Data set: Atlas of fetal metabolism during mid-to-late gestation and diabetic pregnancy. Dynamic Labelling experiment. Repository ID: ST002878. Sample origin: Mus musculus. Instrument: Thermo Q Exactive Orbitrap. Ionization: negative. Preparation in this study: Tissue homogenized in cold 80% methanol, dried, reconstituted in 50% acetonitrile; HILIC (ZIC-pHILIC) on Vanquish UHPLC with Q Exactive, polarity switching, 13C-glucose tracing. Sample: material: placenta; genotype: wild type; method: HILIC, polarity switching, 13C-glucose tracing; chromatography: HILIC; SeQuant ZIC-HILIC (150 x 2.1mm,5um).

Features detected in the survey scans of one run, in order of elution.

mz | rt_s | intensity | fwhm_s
273.8825 | 755 | 6.5e4 | 40
196.9021 | 755 | 6.4e4 | 75
114.9327 | 755 | 5.4e4 | 78
350.8593 | 755 | 4.9e4 | 64
270.8878 | 755 | 1.9e4 | 23
177.9018 | 755 | 1.6e4 | 30
277.9307 | 755 | 1.3e4 | 196
136.8903 | 755 | 1.2e4 | 19
86.0233 | 755 | 1.2e4 | 176
114.9568 | 759 | 1.1e4 | 134
178.9171 | 759 | 7.9e3 | 78
209.1009 | 762 | 1.6e5 | 19
192.0743 | 762 | 6.4e4 | 19
249.0936 | 762 | 6.0e4 | 16
170.0921 | 762 | 4.3e4 | 16
315.0652 | 762 | 4.2e4 | 16
307.0782 | 762 | 2.2e4 | 16
225.0754 | 762 | 1.4e4 | 20
293.0836 | 762 | 1.3e4 | 13
117.0543 | 762 | 9.7e3 | 134
134.8932 | 765 | 3.5e4 | 37
99.9244 | 765 | 3.4e4 | 154
118.9255 | 765 | 3.1e4 | 71
254.9063 | 765 | 1.8e4 | 120
143.9143 | 765 | 1.2e4 | 33
260.8916 | 765 | 1.2e4 | 68
103.0023 | 765 | 9.3e3 | 55
311.9009 | 768 | 1.2e4 | 110
163.1116 | 768 | 8.9e3 | 49
215.0461 | 772 | 5.5e4 | 233
209.9330 | 772 | 1.3e4 | 37
208.9335 | 775 | 1.3e5 | 57
210.9305 | 775 | 5.5e4 | 57
236.9205 | 775 | 2.0e4 | 149
268.9007 | 775 | 1.5e4 | 34
287.9107 | 775 | 1.3e4 | 34
364.8883 | 775 | 1.2e4 | 24
178.9018 | 775 | 1.1e4 | 113
167.9431 | 775 | 9.6e3 | 120
382.8501 | 775 | 9.6e3 | 34
286.9113 | 779 | 7.7e4 | 48
310.9013 | 779 | 5.1e4 | 110
234.9206 | 779 | 5.1e4 | 120
288.9082 | 779 | 3.8e4 | 44
112.9359 | 779 | 3.4e4 | 17
219.9388 | 779 | 2.4e4 | 246
307.9942 | 779 | 2.1e4 | 157
137.9391 | 779 | 1.9e4 | 236
347.9866 | 779 | 1.3e4 | 117
246.0564 | 779 | 1.2e4 | 43
392.0306 | 779 | 9.6e3 | 66
417.1788 | 779 | 9.3e3 | 27
180.0324 | 779 | 9.2e3 | 28
328.1677 | 779 | 8.6e3 | 24
262.1441 | 779 | 8.0e3 | 20
233.9232 | 782 | 7.7e4 | 120
279.9058 | 782 | 2.6e4 | 216
166.0602 | 782 | 1.6e4 | 37
195.9383 | 782 | 1.2e4 | 113
418.8458 | 782 | 8.4e3 | 32
258.9027 | 786 | 2.2e4 | 124
299.9124 | 786 | 1.7e4 | 216
300.9024 | 786 | 1.2e4 | 127
419.8574 | 786 | 1.0e4 | 104
136.9416 | 786 | 9.9e3 | 52
269.1024 | 786 | 9.5e3 | 69
194.0811 | 786 | 9.1e3 | 127
192.1019 | 786 | 8.5e3 | 21
280.9022 | 789 | 9.5e4 | 239
221.9349 | 789 | 1.2e4 | 117
330.9989 | 789 | 1.1e4 | 130
154.9522 | 789 | 8.7e3 | 27
79.9555 | 793 | 2.6e4 | 269
430.8721 | 793 | 9.5e3 | 86
381.8608 | 793 | 9.4e3 | 69
398.8717 | 796 | 2.3e4 | 117
256.8949 | 796 | 1.4e4 | 146
359.8792 | 796 | 1.2e4 | 103
238.8999 | 796 | 1.2e4 | 110
436.8559 | 796 | 1.1e4 | 100
282.8992 | 796 | 1.1e4 | 97
136.0390 | 796 | 9.0e3 | 38
438.8453 | 796 | 8.7e3 | 35
259.9318 | 796 | 8.1e3 | 107
298.9127 | 800 | 8.9e4 | 239
254.9808 | 800 | 3.1e4 | 14
71.0124 | 800 | 1.1e4 | 79
125.8989 | 800 | 1.1e4 | 45
154.9515 | 800 | 9.1e3 | 55
383.9823 | 800 | 8.6e3 | 70
387.9968 | 800 | 8.5e3 | 66
351.8592 | 800 | 8.5e3 | 42
420.8538 | 803 | 3.1e4 | 127
470.0074 | 803 | 1.3e4 | 99
166.0472 | 803 | 1.1e4 | 69
322.8839 | 803 | 1.0e4 | 117
200.9500 | 803 | 9.5e3 | 66
235.9526 | 803 | 9.1e3 | 45
426.8581 | 803 | 8.9e3 | 52
220.9175 | 803 | 8.6e3 | 55
150.0006 | 803 | 8.4e3 | 49
144.0652 | 803 | 8.1e3 | 76
156.9538 | 806 | 5.7e4 | 140
290.0285 | 806 | 3.7e4 | 157
297.9164 | 806 | 2.6e4 | 236
496.8364 | 806 | 1.3e4 | 110
222.9257 | 806 | 1.2e4 | 117
280.8815 | 806 | 1.1e4 | 121
210.9127 | 806 | 1.1e4 | 93
491.9894 | 806 | 1.1e4 | 89
284.0235 | 806 | 9.0e3 | 93
206.0457 | 810 | 1.0e5 | 226
320.8946 | 810 | 8.2e4 | 163
358.8793 | 810 | 5.5e4 | 150
176.9280 | 810 | 2.4e4 | 220
313.9302 | 810 | 2.1e4 | 126
78.9655 | 810 | 1.9e4 | 965
458.8375 | 810 | 1.4e4 | 107
98.9506 | 810 | 1.1e4 | 113
184.9367 | 810 | 1.1e4 | 76
132.0553 | 810 | 1.0e4 | 69
234.1571 | 810 | 9.0e3 | 34
229.0708 | 810 | 8.4e3 | 25
292.8907 | 814 | 1.2e5 | 110
234.9318 | 814 | 3.2e4 | 130
293.8903 | 814 | 2.4e4 | 110
393.8614 | 814 | 1.6e4 | 113
250.0358 | 814 | 1.3e4 | 120
199.0964 | 814 | 1.3e4 | 226
172.9643 | 814 | 1.2e4 | 28
394.8587 | 814 | 1.2e4 | 97
175.9531 | 814 | 9.4e3 | 39
196.9355 | 814 | 8.2e3 | 24
296.8749 | 817 | 2.4e4 | 120
374.8520 | 817 | 1.3e4 | 104
199.1327 | 817 | 1.2e4 | 279
379.8647 | 817 | 9.5e3 | 100
119.0336 | 817 | 9.3e3 | 41
221.1172 | 817 | 8.5e3 | 28
408.8360 | 817 | 8.3e3 | 41
407.9006 | 821 | 3.7e4 | 143
172.9278 | 821 | 1.7e4 | 130
180.0654 | 821 | 1.0e4 | 107
226.1075 | 821 | 9.1e3 | 62
220.9352 | 824 | 8.1e4 | 246
392.8622 | 824 | 7.0e4 | 117
436.8260 | 824 | 4.6e4 | 117
380.8612 | 824 | 3.7e4 | 130
156.9505 | 824 | 2.7e4 | 197
332.8955 | 824 | 2.6e4 | 127
94.9761 | 824 | 1.9e4 | 219
136.9900 | 824 | 1.8e4 | 207
321.8943 | 824 | 1.6e4 | 157
355.0968 | 824 | 1.5e4 | 206
357.8831 | 824 | 1.5e4 | 120
498.8304 | 824 | 1.3e4 | 110
325.1834 | 824 | 1.2e4 | 243
252.9438 | 824 | 1.2e4 | 114
536.7836 | 824 | 1.1e4 | 83
154.9395 | 824 | 1.0e4 | 96
125.0594 | 824 | 9.3e3 | 45
278.9279 | 824 | 8.1e3 | 87
260.1285 | 824 | 8.1e3 | 62
294.8877 | 827 | 1.6e4 | 107
412.8616 | 827 | 1.5e4 | 103
240.1425 | 827 | 1.2e4 | 120
154.9525 | 827 | 1.0e4 | 62
235.1807 | 827 | 8.9e3 | 90
507.9614 | 827 | 8.6e3 | 66
297.1521 | 827 | 8.6e3 | 117
164.0340 | 827 | 8.0e3 | 45
194.9387 | 831 | 9.5e4 | 163
166.0604 | 831 | 1.6e4 | 73
240.8888 | 831 | 1.6e4 | 153
172.9489 | 831 | 1.3e4 | 24
218.9098 | 831 | 1.1e4 | 146
111.0437 | 831 | 1.1e4 | 237
168.0571 | 831 | 1.1e4 | 200
354.9032 | 831 | 1.1e4 | 100
432.8974 | 831 | 1.0e4 | 140
198.9655 | 831 | 9.1e3 | 27
141.0544 | 831 | 8.2e3 | 28
163.1116 | 831 | 7.9e3 | 55
314.8851 | 834 | 1.7e5 | 124
238.8909 | 834 | 2.8e4 | 14
251.9464 | 834 | 1.8e4 | 147
312.9026 | 834 | 1.6e4 | 103
377.1409 | 834 | 1.2e4 | 116
175.0601 | 834 | 1.0e4 | 62
418.8295 | 834 | 9.3e3 | 62
547.9539 | 838 | 1.1e4 | 104
120.0441 | 838 | 9.2e3 | 90
432.8544 | 838 | 8.8e3 | 41
174.9645 | 838 | 8.0e3 | 38
250.9469 | 841 | 1.8e5 | 153
310.9135 | 841 | 2.8e4 | 146
281.9018 | 841 | 1.9e4 | 236
408.9000 | 841 | 1.9e4 | 80
452.7997 | 841 | 1.4e4 | 104
274.9243 | 841 | 1.4e4 | 121
436.8693 | 841 | 8.5e3 | 41
232.9358 | 844 | 5.3e4 | 157
210.9305 | 844 | 2.6e4 | 41
327.9842 | 844 | 2.0e4 | 150
330.8590 | 844 | 1.8e4 | 107
396.8348 | 844 | 9.9e3 | 87
518.8178 | 844 | 9.5e3 | 62
95.9843 | 844 | 8.3e3 | 42
316.8813 | 848 | 1.7e4 | 117
274.8792 | 848 | 1.7e4 | 31
167.0525 | 848 | 1.3e4 | 299
270.8927 | 848 | 1.1e4 | 76
305.2148 | 848 | 1.0e4 | 121
136.9476 | 848 | 8.0e3 | 35
319.8982 | 852 | 2.4e4 | 173
352.8407 | 852 | 1.4e4 | 100
166.0473 | 852 | 1.1e4 | 24
250.9056 | 852 | 8.4e3 | 73
154.9583 | 855 | 1.4e5 | 170
172.9688 | 855 | 7.9e4 | 186
414.8439 | 855 | 6.3e4 | 120
315.8844 | 855 | 2.6e4 | 127
225.0030 | 855 | 2.2e4 | 14
220.8861 | 855 | 2.0e4 | 107
392.8337 | 855 | 1.8e4 | 83
430.8173 | 855 | 1.7e4 | 100
166.0458 | 855 | 1.3e4 | 127
214.9255 | 855 | 1.1e4 | 100
236.9096 | 855 | 9.3e3 | 96
336.8672 | 858 | 8.1e4 | 124
134.8932 | 858 | 1.3e4 | 24
256.9143 | 862 | 1.6e4 | 124
216.9209 | 862 | 1.5e4 | 120
260.8790 | 862 | 1.4e4 | 114
454.8368 | 862 | 1.1e4 | 110
246.0565 | 862 | 1.1e4 | 28
417.1786 | 862 | 9.6e3 | 34
492.7920 | 862 | 9.2e3 | 41
370.8510 | 865 | 1.7e4 | 76
94.9825 | 865 | 1.7e4 | 71
166.0603 | 865 | 1.5e4 | 21
141.0542 | 865 | 8.2e3 | 17
254.9183 | 869 | 1.3e5 | 130
354.8773 | 869 | 5.9e4 | 117
476.8182 | 869 | 2.7e4 | 100
272.0180 | 869 | 2.5e4 | 130
520.8095 | 869 | 1.9e4 | 100
337.8665 | 869 | 1.7e4 | 114
437.8254 | 869 | 1.5e4 | 117
182.9301 | 869 | 1.3e4 | 120
255.9178 | 869 | 1.3e4 | 120
262.9187 | 869 | 1.3e4 | 121
125.0594 | 869 | 8.9e3 | 37
204.9122 | 872 | 1.8e5 | 157
312.0104 | 872 | 1.0e5 | 153
376.8593 | 872 | 8.2e4 | 93
360.8868 | 872 | 3.7e4 | 130
176.9404 | 872 | 3.0e4 | 134
321.0105 | 872 | 2.9e4 | 157
460.8457 | 872 | 2.4e4 | 130
393.9555 | 872 | 2.0e4 | 127
426.8583 | 872 | 1.6e4 | 45
433.9480 | 872 | 1.6e4 | 55
206.9103 | 872 | 1.3e4 | 144
340.8673 | 872 | 9.9e3 | 14
328.1676 | 872 | 9.1e3 | 35
194.9511 | 876 | 5.4e4 | 134
294.9104 | 876 | 4.6e4 | 82
276.9004 | 876 | 3.1e4 | 89
253.9054 | 876 | 2.0e4 | 71
542.7910 | 876 | 1.8e4 | 45
416.8519 | 876 | 1.6e4 | 28
326.8507 | 876 | 1.6e4 | 95
498.7988 | 876 | 1.5e4 | 65
348.8809 | 876 | 1.4e4 | 14
442.8322 | 876 | 1.3e4 | 62
526.8169 | 876 | 1.3e4 | 13
499.9196 | 876 | 1.3e4 | 41
290.8876 | 876 | 1.2e4 | 23
398.8386 | 876 | 1.1e4 | 34
103.0023 | 876 | 8.9e3 | 48
224.9148 | 879 | 6.0e4 | 173
316.8925 | 879 | 3.3e4 | 47
260.9283 | 879 | 3.0e4 | 173
282.9104 | 879 | 2.4e4 | 44
198.9355 | 879 | 2.1e4 | 190
342.8720 | 879 | 1.7e4 | 47
238.9282 | 879 | 1.6e4 | 61
582.7836 | 879 | 1.6e4 | 27
207.1379 | 879 | 1.5e4 | 220
220.9174 | 879 | 1.5e4 | 47
366.8426 | 879 | 1.3e4 | 68
312.8748 | 879 | 1.3e4 | 50
323.8735 | 879 | 1.3e4 | 14
246.9031 | 879 | 1.2e4 | 88
385.8599 | 879 | 1.1e4 | 83
244.9049 | 882 | 1.8e5 | 81
264.9076 | 882 | 4.3e4 | 57
304.9001 | 882 | 3.8e4 | 50
382.8639 | 882 | 3.6e4 | 43
234.9438 | 882 | 3.6e4 | 54
482.8235 | 882 | 3.5e4 | 47
343.8696 | 882 | 2.4e4 | 24
209.0896 | 882 | 2.0e4 | 230
361.0029 | 882 | 1.7e4 | 64
432.8141 | 882 | 1.4e4 | 40
216.9332 | 882 | 1.3e4 | 50
180.9248 | 882 | 1.1e4 | 27
377.9817 | 886 | 8.2e4 | 71
417.9742 | 886 | 6.8e4 | 54
483.9456 | 886 | 5.6e4 | 50
370.8713 | 886 | 4.4e4 | 47
523.9379 | 886 | 4.2e4 | 47
363.8664 | 886 | 2.3e4 | 24
450.8280 | 886 | 2.0e4 | 40
286.8896 | 886 | 1.9e4 | 43
352.8603 | 886 | 1.3e4 | 17
512.8301 | 886 | 1.3e4 | 33
604.7633 | 886 | 1.2e4 | 23
362.8770 | 886 | 1.2e4 | 55
352.0026 | 886 | 1.0e4 | 37
310.8768 | 889 | 1.8e5 | 54
350.8690 | 889 | 1.7e5 | 50
434.8537 | 889 | 7.5e4 | 47
589.9096 | 889 | 5.2e4 | 47
293.8980 | 889 | 3.8e4 | 50
556.7930 | 889 | 3.3e4 | 40
448.8360 | 889 | 3.1e4 | 40
120.9950 | 889 | 2.9e4 | 57
355.8781 | 889 | 2.6e4 | 17
588.7894 | 889 | 2.5e4 | 50
534.8123 | 889 | 2.4e4 | 43
246.8971 | 889 | 2.3e4 | 30
449.8325 | 889 | 2.2e4 | 33
396.8506 | 889 | 1.7e4 | 37
441.8458 | 889 | 1.6e4 | 30
340.9081 | 889 | 1.6e4 | 40
426.9744 | 889 | 1.4e4 | 47
490.8205 | 889 | 1.4e4 | 33
599.7738 | 889 | 1.3e4 | 26
466.9664 | 889 | 1.3e4 | 43
335.8822 | 889 | 1.2e4 | 20
460.8238 | 889 | 1.1e4 | 30
570.7761 | 889 | 1.1e4 | 27
605.8836 | 889 | 1.0e4 | 17
458.8248 | 892 | 1.8e4 | 40
388.8633 | 892 | 1.7e4 | 33
564.7894 | 892 | 1.4e4 | 37
610.7674 | 892 | 1.3e4 | 30
122.0315 | 892 | 8.6e3 | 113
153.0907 | 892 | 8.6e3 | 96
540.8178 | 896 | 5.8e4 | 43
554.8021 | 896 | 2.1e4 | 36
662.7557 | 896 | 2.0e4 | 33
422.8566 | 896 | 1.6e4 | 33
469.8293 | 896 | 1.5e4 | 30
419.8504 | 896 | 1.5e4 | 33
417.8443 | 896 | 1.4e4 | 30
549.7958 | 896 | 1.4e4 | 30
409.8545 | 896 | 1.4e4 | 33
505.8219 | 896 | 1.4e4 | 26
493.8100 | 896 | 1.4e4 | 30
566.7870 | 896 | 1.2e4 | 26
445.8447 | 896 | 1.2e4 | 20
443.8309 | 896 | 1.1e4 | 27
580.8108 | 899 | 5.6e4 | 57
474.8463 | 899 | 4.2e4 | 43
391.8665 | 899 | 2.9e4 | 33
465.8329 | 899 | 2.4e4 | 40
735.8664 | 899 | 1.7e4 | 37
591.7860 | 899 | 1.6e4 | 30
236.1237 | 899 | 1.4e4 | 160
332.9003 | 899 | 1.3e4 | 30
298.9064 | 899 | 1.3e4 | 26
660.7666 | 899 | 1.2e4 | 30
472.8071 | 899 | 1.2e4 | 20
472.8513 | 899 | 1.1e4 | 13
330.8793 | 902 | 1.6e4 | 40
322.8921 | 902 | 1.4e4 | 43
546.7916 | 902 | 1.2e4 | 27
366.8873 | 902 | 1.1e4 | 36
656.7532 | 902 | 1.1e4 | 33
822.6953 | 902 | 9.6e3 | 23
436.8432 | 906 | 4.6e4 | 40
359.8690 | 906 | 3.9e4 | 47
452.8363 | 906 | 2.5e4 | 36
472.8322 | 906 | 2.2e4 | 37
411.8620 | 906 | 2.0e4 | 30
399.8624 | 906 | 1.9e4 | 20
485.8222 | 906 | 1.5e4 | 27
431.8573 | 906 | 1.4e4 | 23
346.9129 | 906 | 1.4e4 | 33
571.7961 | 906 | 1.3e4 | 23
323.8819 | 906 | 1.1e4 | 30
416.8403 | 909 | 2.0e5 | 43
522.8034 | 909 | 7.4e4 | 40
375.8674 | 909 | 7.0e4 | 33
734.7326 | 909 | 4.3e4 | 36
629.9020 | 909 | 3.8e4 | 43
695.8736 | 909 | 2.5e4 | 40
